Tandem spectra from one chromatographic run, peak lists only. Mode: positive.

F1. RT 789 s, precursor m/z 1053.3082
m/z	Intensity (%)
336.098	100
1053.314	71
364.097	31
337.097	22
465.140	15
307.067	14
378.125	11
536.214	6
466.149	5
453.159	5
308.095	4
479.173	4
325.090	4
590.165	3
281.087	3
338.097	3
549.174	3
537.198	3
611.202	3
310.080	3
382.186	3
296.097	3
706.253	3
649.230	3
442.146	3
690.214	3
454.163	3
365.105	3

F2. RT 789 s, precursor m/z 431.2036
m/z	Intensity (%)
386.210	100
431.210	75
272.139	49
415.208	43
144.076	36
146.061	33
398.211	33
267.170	33
110.081	24
387.213	18
413.229	18
416.211	15
97.072	15
266.173	13
274.135	12
372.189	11
107.058	11
289.133	10
414.200	10
275.081	10
119.080	9
429.202	9
396.822	9
109.082	9
115.065	9
399.201	8
116.046	8
130.067	8

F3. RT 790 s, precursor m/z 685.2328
m/z	Intensity (%)
685.236	100
382.256	22
413.198	15
683.349	15
529.289	13
412.257	11
504.347	11
411.147	11
380.260	10
664.237	10
410.208	10
407.091	10
376.168	10
513.226	10
366.210	10
370.236	10
373.152	10
275.153	9
179.135	9
570.114	9
326.106	9
434.198	9
264.112	9
138.077	8
374.141	8
682.362	8
336.241	8
410.092	8

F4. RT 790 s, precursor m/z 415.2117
m/z	Intensity (%)
415.208	100
144.083	12
272.142	10
413.309	10
399.224	9
97.069	6
117.068	6
413.194	5
273.159	4
129.054	3
327.174	3
300.127	3
145.076	3
397.255	3
115.053	3
118.073	3
238.141	3
364.159	2
412.777	2
283.109	2
285.117	2
103.056	2
400.220	2
171.096	2
310.225	2
98.092	2
160.079	2
275.069	2

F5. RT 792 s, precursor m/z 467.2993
m/z	Intensity (%)
467.300	100
97.073	12
324.227	7
144.077	3
465.242	3
325.234	3
449.221	2
102.093	1
314.157	1
98.085	1
392.170	1
115.048	1
364.169	1
342.122	1
451.181	1
406.243	1
318.080	1
278.227	1
107.045	1
349.133	1
117.070	1
145.079	1
126.054	1
283.182	1
431.200	1
120.078	1
395.222	1
415.244	1

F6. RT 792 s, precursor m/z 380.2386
m/z	Intensity (%)
144.080	100
97.072	65
117.067	32
115.052	12
143.072	11
240.148	4
91.051	3
118.059	3
362.233	2

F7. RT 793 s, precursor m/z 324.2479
m/z	Intensity (%)
95.080	100
322.131	99
265.099	87
261.026	80
267.080	75
97.021	71
109.057	70
281.132	68
288.177	65
294.132	65
110.072	62
275.085	62
306.173	62
120.076	61
144.112	61
309.164	61
105.060	59
145.080	58
280.123	57
279.045	55
93.071	54
263.202	54
287.122	54
113.110	52
307.115	51
117.055	49
95.006	48
139.145	48

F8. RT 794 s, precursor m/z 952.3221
m/z	Intensity (%)
936.302	100
935.310	84
937.300	51
289.211	32
428.250	31
500.145	29
406.201	29
615.247	28
934.288	26
408.192	26
439.034	26
482.184	26
344.150	25
508.215	25
612.157	25
380.170	24
283.229	24
319.126	24
346.156	24
532.229	24
935.529	24
456.143	23
570.296	23
647.499	23
300.077	23
460.179	23
390.089	22
416.213	22

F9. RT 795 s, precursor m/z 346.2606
m/z	Intensity (%)
310.233	100
344.212	67
95.080	23
311.229	17
117.067	17
105.073	16
308.223	15
326.224	14
93.064	13
273.175	12
327.226	11
284.215	10
109.101	9
272.177	9
143.064	8
132.037	7
291.190	6
301.192	6
144.089	6
328.256	6
265.177	6
286.233	6
327.099	6
111.090	6
97.062	6
248.111	6
264.235	5
293.208	5

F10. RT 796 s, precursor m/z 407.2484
m/z	Intensity (%)
407.248	100
105.067	76
271.101	67
302.137	53
364.254	47
354.249	46
95.082	44
106.076	40
107.054	40
389.234	40
321.224	39
297.154	37
350.281	37
390.212	35
355.242	33
276.159	32
307.200	32
352.247	31
133.074	29
93.056	29
283.199	29
289.162	29
353.230	29
266.107	28
345.042	27
265.150	26
277.153	26
286.132	26

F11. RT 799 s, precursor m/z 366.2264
m/z	Intensity (%)
366.224	100
294.167	11
295.185	5
348.295	5
349.133	4
291.049	3
364.189	3
99.077	2
331.247	2
348.152	2
286.076	2
108.072	2
300.156	2
347.132	2
114.089	2
116.050	2
331.144	2
350.201	2
317.151	2
319.194	2
100.074	2
105.074	2
292.028	2
119.064	2
235.781	2
324.123	2
293.209	2
320.154	2

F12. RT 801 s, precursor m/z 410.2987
m/z	Intensity (%)
410.297	100
392.292	91
110.069	51
393.290	17
408.230	12
111.066	8
95.060	8
394.270	8
346.283	7
118.067	6
98.090	6
350.133	6
277.139	6
326.075	6
347.277	5
253.058	5
93.047	4
294.111	4
374.180	4
294.219	4
371.060	4
367.285	4
289.189	4
358.152	4
321.151	4
312.259	4
327.151	4
144.079	4

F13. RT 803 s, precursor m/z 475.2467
m/z	Intensity (%)
475.247	100
332.176	20
144.081	10
95.057	7
333.175	6
117.070	3
145.077	2
143.075	1
118.074	1
334.178	1
119.071	1
275.154	1
335.233	1
155.065	1
317.109	1
404.140	1
332.026	1
383.147	1

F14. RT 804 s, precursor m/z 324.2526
m/z	Intensity (%)
278.114	100
309.139	58
105.068	54
322.141	54
307.185	49
308.046	33
123.106	29
93.055	29
277.078	28
127.095	27
149.066	27
95.044	27
235.131	27
306.192	26
140.052	25
182.110	25
135.115	24
267.105	23
121.082	22
289.247	22
91.051	22
117.065	22
122.065	22
305.124	22
115.068	21
102.078	21
178.029	20
146.058	20

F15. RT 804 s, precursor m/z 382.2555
m/z	Intensity (%)
382.255	100
348.289	28
144.078	21
366.300	17
97.071	11
330.276	9
117.068	6
364.247	5
380.293	4
318.267	4
349.296	3
336.288	3
145.075	2
293.236	2
309.167	2
346.260	2
367.303	2
112.078	2
91.047	2
106.059	1
292.152	1
365.124	1
285.216	1
290.116	1
294.245	1
331.272	1
271.240	1
105.064	1

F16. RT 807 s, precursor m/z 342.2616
m/z	Intensity (%)
117.067	100
326.267	100
105.064	80
324.264	72
107.076	64
111.078	61
95.083	60
110.059	51
340.225	50
325.259	47
273.182	45
125.087	36
93.069	35
144.085	35
296.125	35
309.171	35
283.134	34
122.035	34
289.288	34
259.164	33
324.140	33
273.095	32
255.167	31
212.095	31
300.951	31
325.113	30
326.129	30
267.080	29

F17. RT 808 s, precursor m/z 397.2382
m/z	Intensity (%)
397.237	100
144.079	13
111.090	12
98.094	9
117.065	5
254.168	2
145.080	2
143.072	2
112.090	1
395.303	1
382.327	1
118.065	1
115.056	1
105.065	1
97.071	1
91.048	1

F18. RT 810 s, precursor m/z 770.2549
m/z	Intensity (%)
577.219	100
559.200	70
770.252	66
578.216	35
634.230	32
560.200	28
410.248	27
382.252	23
137.022	17
366.163	13
159.074	13
413.308	11
424.265	9
295.085	9
408.220	9
411.245	7
412.218	7
768.250	6
368.234	6
324.239	6
398.244	6
384.167	6
378.131	6
383.239	6
400.356	5
414.188	5
422.248	5
360.282	5

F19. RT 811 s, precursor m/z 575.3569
m/z	Intensity (%)
575.353	100
573.296	5
572.298	4
111.043	3
298.145	2
333.088	2
298.073	2
357.283	2
95.080	2
303.128	2
266.163	2
355.248	2
557.327	2
121.059	2
127.034	2
275.169	2
125.088	1
273.132	1
143.078	1
396.293	1
363.128	1
378.281	1
269.182	1
296.122	1
119.081	1
336.137	1
134.082	1
325.109	1

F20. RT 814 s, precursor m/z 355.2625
m/z	Intensity (%)
355.263	100
105.067	16
107.080	9
119.084	8
261.173	8
91.050	8
106.071	7
338.245	5
337.220	5
117.070	5
269.122	5
108.081	5
93.062	4
120.086	4
103.081	4
257.037	4
294.077	4
121.098	4
145.096	4
307.108	4
133.105	4
201.251	4
92.049	3
297.119	3
339.376	3
260.058	3
261.311	3
101.067	3

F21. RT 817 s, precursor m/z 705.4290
m/z	Intensity (%)
297.142	100
431.276	73
432.275	22
298.150	17
429.262	7
441.155	6
387.120	5
323.204	5
346.250	5
341.231	5
703.263	5
472.304	4
449.276	4
455.287	4
473.297	4
690.292	4
299.153	4
419.117	4
422.202	4
629.322	4
388.105	3
419.498	3
252.118	3
426.334	3
295.135	3
331.231	3
360.161	3
384.187	3

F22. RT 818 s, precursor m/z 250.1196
m/z	Intensity (%)
134.045	100
107.034	51
182.053	43
109.050	24
149.999	17
108.040	12
135.047	9
165.024	6
119.032	5
125.004	5
183.054	5
167.026	3
194.050	3
152.056	3
140.022	2

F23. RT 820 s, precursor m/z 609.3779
m/z	Intensity (%)
250.112	100
182.051	53
251.112	19
134.049	16
252.109	13
130.039	6
275.163	4
184.055	4
412.286	4
194.059	3
414.332	3
183.045	3
152.059	3
154.117	2
337.116	2
607.245	2
433.234	2
402.138	2

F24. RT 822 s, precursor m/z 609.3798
m/z	Intensity (%)
250.110	100
182.052	33
251.112	17
334.166	13
592.182	7
134.043	6
130.036	5
135.048	5
253.110	5
581.315	4
313.108	4
324.274	4
194.048	4
465.156	4
589.178	4
607.279	4
336.176	3
343.160	3
349.352	3
291.029	3
525.198	3
342.107	3
536.804	3
349.129	3
108.078	3
165.030	3
275.083	3
309.103	3

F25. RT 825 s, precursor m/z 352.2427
m/z	Intensity (%)
329.069	100
295.124	99
105.069	94
131.081	71
118.080	66
306.155	66
270.075	62
279.219	61
333.107	58
107.080	57
117.065	57
156.076	54
350.213	54
130.067	53
147.110	53
276.193	53
281.176	53
311.085	51
261.301	49
290.125	49
303.111	49
306.291	47
287.151	46
288.044	46
282.122	44
336.070	44
125.088	43
323.213	43

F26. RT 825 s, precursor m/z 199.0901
m/z	Intensity (%)
103.052	100
101.036	23
93.983	20
113.067	20
115.046	20
118.057	18
124.098	18
142.072	16
121.068	15
117.060	14
130.096	14
105.052	9
117.920	7
144.054	6
123.934	5

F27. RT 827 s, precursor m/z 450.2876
m/z	Intensity (%)
350.264	100
414.265	95
368.277	68
388.254	21
324.251	21
351.270	20
396.262	19
102.050	17
432.283	16
376.211	15
312.210	15
322.280	14
369.280	13
415.266	12
386.299	11
109.095	10
416.253	9
323.273	6
448.246	6
398.262	6
291.071	6
370.226	6
366.260	6
330.234	5
95.073	5
304.265	5
283.079	5
432.155	5

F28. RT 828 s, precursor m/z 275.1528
m/z	Intensity (%)
102.089	100
118.082	15
103.088	14
100.071	12
105.060	7
116.048	5
273.163	5
130.080	4
119.074	4
148.100	4
146.078	3
95.043	2
120.037	2
115.049	2
108.078	2

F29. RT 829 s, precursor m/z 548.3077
m/z	Intensity (%)
275.159	100
102.089	38
276.160	17
103.091	3
130.085	2
118.082	2
100.074	2

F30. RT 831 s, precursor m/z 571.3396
m/z	Intensity (%)
297.141	100
355.263	28
373.274	20
298.143	14
374.275	6
356.269	5
338.166	4

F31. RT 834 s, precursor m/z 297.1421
m/z	Intensity (%)
134.055	100
253.096	96
280.216	95
106.060	75
109.126	72
124.075	67
122.010	65
270.170	65
95.053	63
269.139	63
156.078	53
265.084	51
237.105	42
153.017	37
295.044	14

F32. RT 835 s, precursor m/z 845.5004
m/z	Intensity (%)
297.140	100
373.274	65
355.261	60
356.264	58
374.274	53
298.145	50
392.287	16
391.285	14
357.266	13
375.279	11
299.145	9
275.160	7
572.313	7
571.321	5
338.168	4
409.290	4
276.163	4
393.290	4
337.253	2
410.297	2
591.276	2
573.313	2

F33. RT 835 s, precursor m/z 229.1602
m/z	Intensity (%)
102.086	100
91.052	60
115.052	56
105.065	41
107.066	41
121.097	41
97.063	35
99.019	32
93.084	30
106.098	30
227.154	29
105.947	11
106.017	10

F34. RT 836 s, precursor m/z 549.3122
m/z	Intensity (%)
102.089	100
275.161	61
130.084	37
148.096	18
276.164	12
146.080	8
100.072	7
128.068	6
103.091	6
229.161	4
118.084	3
131.087	2

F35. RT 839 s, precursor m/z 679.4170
m/z	Intensity (%)
275.160	100
352.205	31
102.084	24
387.246	24
405.259	15
351.220	14
276.161	13
406.222	13
369.233	12
403.201	11
330.227	7
407.233	7
370.251	6
353.216	6
408.169	5
363.115	5
380.240	5
388.277	5
368.225	4
434.196	4
339.222	4
677.345	4
311.204	4
148.120	4
439.224	4
404.163	4
144.074	4
277.156	4

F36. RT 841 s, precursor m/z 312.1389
m/z	Intensity (%)
266.127	100
140.042	18
185.071	18
112.075	13
267.135	12
91.052	10
277.202	8
152.064	7
167.066	7
292.141	7
109.076	7
148.051	7
133.074	6
110.063	6
245.771	6
279.182	6
139.039	6
285.126	6
115.050	6
162.076	6
265.222	5
282.031	5
284.034	5
284.189	4
281.166	4
111.042	4
259.225	4
269.079	4

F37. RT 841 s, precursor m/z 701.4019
m/z	Intensity (%)
427.239	100
468.268	26
428.248	25
352.210	14
340.248	8
469.274	7
275.165	6
429.238	6
346.256	6
351.213	5
353.227	5
297.134	5
358.253	4
380.227	4
425.189	4
371.256	4
277.169	3
328.224	3
396.243	3
430.173	3
296.118	3
389.260	3
456.143	2
316.241	2
333.234	2
332.180	2
349.210	2
368.246	2

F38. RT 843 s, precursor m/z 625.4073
m/z	Intensity (%)
275.160	100
102.088	23
276.161	13
340.239	7
315.226	6
297.216	5
277.164	3

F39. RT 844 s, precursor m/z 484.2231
m/z	Intensity (%)
275.149	100
102.091	72
482.302	39
299.115	35
365.082	28
327.163	27
339.190	27
304.153	26
394.162	25
112.083	25
311.162	24
375.127	24
285.076	24
114.086	23
399.190	23
153.083	23
371.230	23
441.271	22
413.181	22
261.194	21
294.218	21
400.232	20
468.230	20
481.305	20
154.027	20
283.080	20
373.163	20
350.226	19

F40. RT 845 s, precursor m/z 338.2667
m/z	Intensity (%)
336.194	100
265.199	56
108.041	52
118.059	51
90.050	48
262.096	48
296.131	46
295.154	44
292.144	43
95.077	42
280.131	42
320.281	42
117.065	41
121.078	39
294.252	39
97.995	37
182.224	36
336.054	35
319.170	34
283.171	32
317.126	31
257.033	29
268.263	29
299.203	29
320.107	28
321.087	28
309.190	27
267.121	26

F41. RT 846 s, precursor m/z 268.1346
m/z	Intensity (%)
103.052	100
121.060	35
131.046	33
91.048	11
104.057	8
108.038	7
122.064	6
94.065	5
92.055	4
102.038	4
268.132	3
109.068	2
130.070	2
107.059	2
123.080	2
144.086	2
111.053	2
115.047	2

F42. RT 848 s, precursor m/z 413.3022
m/z	Intensity (%)
105.064	100
325.176	97
397.333	68
411.207	61
393.289	56
99.097	52
291.284	52
348.693	49
394.135	48
283.146	46
135.110	45
258.079	44
293.247	44
337.134	44
384.204	44
121.059	41
273.118	41
116.084	40
361.114	40
109.058	39
123.021	39
134.137	39
256.710	38
277.152	37
111.035	35
172.122	35
362.228	35
376.050	35

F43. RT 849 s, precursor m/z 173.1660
m/z	Intensity (%)
130.157	100
91.051	59
113.030	46
90.900	39
99.003	35
102.040	35
116.043	31

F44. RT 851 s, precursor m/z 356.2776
m/z	Intensity (%)
356.273	100
338.264	57
339.259	41
340.254	34
324.257	30
105.066	25
107.091	25
339.099	25
90.037	24
170.056	23
304.277	23
327.158	23
353.227	22
305.244	22
297.174	21
309.258	21
354.250	21
309.080	20
337.089	20
247.131	20
117.065	19
144.075	19
310.088	19
321.141	19
292.299	19
346.744	19
109.075	18
129.062	18

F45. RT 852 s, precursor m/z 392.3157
m/z	Intensity (%)
356.298	100
390.231	44
107.080	29
339.268	27
120.061	20
340.276	19
144.076	18
357.304	18
338.266	18
321.251	17
296.221	16
149.023	15
354.267	14
95.082	14
326.095	12
390.362	12
133.106	10
331.209	10
295.154	10
355.274	10
359.285	10
157.104	9
297.208	9
130.091	9
374.277	9
282.082	9
91.064	9
330.142	9

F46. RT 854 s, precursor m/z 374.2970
m/z	Intensity (%)
338.265	100
339.264	26
324.253	17
340.250	10
292.265	8
109.099	7
105.068	6
336.244	6
320.251	6
90.051	4
109.039	4
296.219	3
328.126	3
107.079	3
372.327	3
98.080	3
322.231	3
133.112	2
121.101	2
270.195	2
123.095	2
257.174	2
283.219	2
271.126	2
261.220	2
337.127	2
358.182	2
281.200	2

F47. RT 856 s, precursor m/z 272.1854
m/z	Intensity (%)
116.063	100
118.062	91
109.072	89
161.137	86
155.059	84
103.048	77
110.100	77
258.979	75
127.056	70
141.060	70
96.042	66
259.143	63
106.059	61
256.187	59
270.194	57
95.076	46
131.009	38
117.068	36
154.064	36
105.063	30
254.108	27
119.839	20
269.991	16

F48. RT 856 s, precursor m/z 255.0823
m/z	Intensity (%)
154.071	100
155.063	54
128.059	45
227.074	30
146.057	24
127.051	21
181.078	21
117.052	18
140.046	12
145.127	12
142.050	11
147.077	10
103.059	9
116.075	9
91.048	8
130.059	8
141.064	7
93.047	7
201.929	7
113.048	7
125.096	7
167.062	7
99.014	6
95.080	6
92.061	6
114.033	6
237.072	6
97.036	6

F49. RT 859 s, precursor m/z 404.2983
m/z	Intensity (%)
368.281	100
386.287	47
100.071	33
369.281	25
350.268	12
146.082	9
345.182	8
101.057	8
387.285	6
128.067	6
323.134	5
321.139	5
370.281	5
291.186	5
340.282	4
105.070	4
164.091	4
387.198	3
274.136	3
325.253	3
335.233	3
402.268	3
93.071	3
95.083	2
323.271	2
118.094	2
388.202	2
341.277	2

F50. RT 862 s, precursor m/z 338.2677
m/z	Intensity (%)
123.114	100
321.021	91
261.154	69
144.059	66
104.046	56
287.228	56
320.198	52
219.078	49
319.216	45
336.226	45
91.053	42
134.090	42
119.068	39
264.227	39
281.085	39
321.368	38
325.114	34
121.027	32
296.093	32
92.110	29
293.092	29
301.129	27
118.848	25
267.181	23
282.200	23
293.266	23
260.117	21
336.706	21

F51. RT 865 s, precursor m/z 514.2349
m/z	Intensity (%)
335.220	100
271.206	67
414.333	52
263.151	48
363.164	45
144.078	43
431.305	43
334.174	41
274.163	39
415.211	37
364.188	35
430.282	34
453.247	34
362.122	34
260.196	33
512.241	33
137.074	32
107.071	32
336.230	32
376.237	30
124.146	30
323.185	30
353.142	30
384.086	29
397.198	27
479.296	27
481.193	27
287.131	26

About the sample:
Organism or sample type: Bacillus
Instrument: micrOTOF-Q II
Study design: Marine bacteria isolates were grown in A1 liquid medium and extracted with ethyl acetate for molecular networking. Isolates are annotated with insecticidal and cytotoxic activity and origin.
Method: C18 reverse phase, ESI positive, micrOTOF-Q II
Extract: ethyl acetate
Setting: marine, Antarctica
Medium: A1 liquid medium
Material: bacterial culture extract
Insecticidal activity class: C
Study: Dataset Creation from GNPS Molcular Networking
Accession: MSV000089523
